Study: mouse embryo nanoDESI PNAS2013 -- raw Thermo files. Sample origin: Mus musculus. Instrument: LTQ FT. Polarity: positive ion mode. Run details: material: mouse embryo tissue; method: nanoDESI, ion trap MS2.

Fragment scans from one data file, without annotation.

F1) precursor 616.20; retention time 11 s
<x>615.0480 616.1808 616.6896</x>
<int>6 100 47</int>

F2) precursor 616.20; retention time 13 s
<x>615.2236 616.2418</x>
<int>12 100</int>

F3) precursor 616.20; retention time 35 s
<x>615.1572 616.1862</x>
<int>27 100</int>

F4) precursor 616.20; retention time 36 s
<x>615.1860 616.1907</x>
<int>49 100</int>

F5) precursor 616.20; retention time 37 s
<x>615.1761 616.1442</x>
<int>40 100</int>
